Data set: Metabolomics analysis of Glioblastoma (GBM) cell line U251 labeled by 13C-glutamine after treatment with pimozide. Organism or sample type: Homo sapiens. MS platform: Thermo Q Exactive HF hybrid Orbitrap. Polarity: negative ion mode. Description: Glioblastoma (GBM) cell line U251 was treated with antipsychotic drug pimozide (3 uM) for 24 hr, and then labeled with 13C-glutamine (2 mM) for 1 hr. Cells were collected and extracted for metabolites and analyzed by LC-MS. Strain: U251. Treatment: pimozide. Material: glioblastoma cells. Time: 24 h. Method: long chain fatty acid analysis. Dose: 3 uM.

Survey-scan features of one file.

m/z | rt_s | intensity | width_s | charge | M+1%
409.308 | 724 | 5.2e5 | 3 | 1 | 26
630.380 | 724 | 2.6e5 | 3 | 1 | 37
367.263 | 724 | 1.4e5 | 2 | - | -
617.367 | 724 | 1.3e5 | 3 | - | -
666.399 | 724 | 1.2e5 | 9 | - | -
616.364 | 725 | 3.8e5 | 3 | - | -
658.372 | 725 | 2.7e5 | 2 | - | -
692.416 | 725 | 2.1e5 | 9 | - | -
644.359 | 725 | 4.3e5 | 3 | 1 | 37
374.140 | 725 | 8.9e4 | 3 | - | -
393.172 | 725 | 3.2e5 | 3 | - | -
425.110 | 725 | 2.1e5 | 3 | 1 | 35
407.189 | 725 | 2.2e5 | 3 | - | -
659.376 | 725 | 1.0e5 | 2 | 1 | 23
651.377 | 725 | 1.7e5 | 3 | 1 | 49
386.291 | 725 | 9.4e4 | 4 | - | -
706.432 | 726 | 1.3e5 | 8 | - | -
430.390 | 726 | 1.2e5 | 3 | - | -
384.277 | 726 | 2.3e5 | 3 | - | -
433.245 | 726 | 1.9e5 | 7 | - | -
416.375 | 726 | 1.1e5 | 3 | - | -
563.312 | 726 | 1.6e5 | 3 | - | -
554.288 | 726 | 1.1e5 | 4 | - | -
754.454 | 726 | 8.9e4 | 3 | - | -
368.281 | 726 | 1.2e5 | 2 | - | -
557.289 | 727 | 3.9e5 | 4 | - | -
293.212 | 727 | 9.4e4 | 3 | - | -
562.313 | 727 | 6.6e5 | 3 | - | -
243.197 | 727 | 1.3e5 | 3 | - | -
283.264 | 727 | 1.4e5 | 69 | - | -
328.183 | 727 | 2.0e5 | 6 | - | -
558.292 | 727 | 1.2e5 | 4 | - | -
255.088 | 727 | 1.0e5 | 7 | - | -
723.247 | 727 | 9.5e4 | 4 | - | -
625.328 | 727 | 6.9e5 | 4 | - | -
352.177 | 727 | 1.2e5 | 3 | - | -
414.269 | 728 | 2.9e5 | 3 | - | -
626.330 | 728 | 1.4e5 | 3 | - | -
267.009 | 728 | 1.0e5 | 32 | - | -
546.282 | 728 | 1.1e5 | 3 | - | -
